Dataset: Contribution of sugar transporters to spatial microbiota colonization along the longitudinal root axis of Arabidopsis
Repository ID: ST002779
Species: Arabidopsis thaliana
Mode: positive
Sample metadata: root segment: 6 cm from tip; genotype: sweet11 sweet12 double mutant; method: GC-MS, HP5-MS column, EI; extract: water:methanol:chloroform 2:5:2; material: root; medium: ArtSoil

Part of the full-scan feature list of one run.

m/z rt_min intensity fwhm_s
163.0 5.11 2.0e4 1
176.1 5.12 8.1e4 1
146.0 5.12 5.2e4 1
171.1 5.14 5.8e5 1
151.0 5.14 2.3e5 1
258.0 5.14 5.2e4 1
131.0 5.14 4.4e4 2
110.0 5.14 4.1e4 2
186.1 5.14 3.6e4 1
66.0 5.14 3.0e4 2
135.0 5.14 2.2e4 2
155.0 5.14 2.0e4 1
192.0 5.14 1.6e4 2
64.0 5.14 1.5e4 2
162.0 5.14 1.4e4 1
100.0 5.14 1.3e4 2
138.0 5.14 1.3e4 1
94.6 5.14 1.3e4 2
133.0 5.14 1.2e4 2
137.0 5.14 1.2e4 1
204.1 5.14 4.8e4 1
166.0 5.14 1.3e4 1
191.0 5.25 2.6e4 1
133.0 5.26 1.3e4 2
117.0 5.26 1.2e4 2
159.1 5.31 1.2e4 1
184.0 5.32 2.5e5 1
134.0 5.32 2.0e5 2
214.0 5.32 1.2e5 1
229.0 5.32 5.0e4 1
103.0 5.32 4.1e4 1
143.0 5.32 3.2e4 1
140.0 5.32 2.4e4 1
120.0 5.32 1.7e4 1
73.1 5.36 2.8e5 2
200.0 5.36 2.3e5 1
108.0 5.36 3.1e4 1
89.0 5.36 2.9e4 2
88.0 5.36 2.2e4 2
80.0 5.36 1.7e4 2
81.0 5.36 1.2e4 2
199.0 5.36 2.3e4 2
103.1 5.38 2.5e4 2
191.1 5.38 3.6e4 2
221.1 5.40 1.4e5 1
281.0 5.40 7.4e4 1
263.1 5.40 3.6e4 1
265.0 5.40 1.4e4 1
205.0 5.40 1.3e4 1
133.0 5.40 1.3e4 3
113.0 5.57 2.3e4 2
281.0 5.63 3.6e4 1
102.1 5.84 6.4e4 2
175.1 5.85 2.2e4 1
131.1 5.87 4.6e4 2
152.0 5.93 1.7e5 1
166.0 5.93 2.6e4 1
167.1 5.93 2.2e4 1
207.0 5.96 2.1e5 1
295.1 5.96 6.3e4 1
191.0 5.96 1.2e4 1
207.0 6.16 3.4e5 1
73.1 6.16 1.8e5 2
295.1 6.16 9.4e4 1
296.1 6.16 3.2e4 1
297.1 6.16 1.8e4 1
279.0 6.16 1.2e4 1
199.0 6.16 4.9e4 2
110.0 6.16 1.6e4 2
147.1 6.19 2.8e5 2
117.1 6.19 1.7e5 2
191.1 6.19 5.0e4 2
190.1 6.19 4.8e4 2
66.0 6.19 2.0e4 2
219.1 6.19 1.8e4 2
133.0 6.19 1.5e4 2
88.0 6.19 1.2e4 2
173.1 6.29 2.2e4 1
177.0 6.35 1.1e4 1
154.0 6.55 1.2e4 2
83.1 6.59 1.4e4 2
201.1 6.60 4.5e4 1
136.0 6.62 1.2e4 2
105.0 6.63 2.5e4 2
116.1 6.67 9.8e4 2
187.1 6.67 1.3e4 1
103.0 6.67 1.2e4 2
102.1 6.85 2.5e4 2
87.1 6.85 1.5e4 2
169.1 6.85 3.4e4 2
154.1 6.85 3.1e4 2
83.1 6.85 3.0e4 2
97.1 6.85 2.9e4 2
139.1 6.85 1.3e4 2
126.0 6.85 1.2e4 2
82.1 6.85 1.2e4 2
281.0 6.90 2.3e4 2
169.1 6.92 3.2e4 2
83.1 6.92 2.9e4 2
97.1 6.92 2.9e4 2
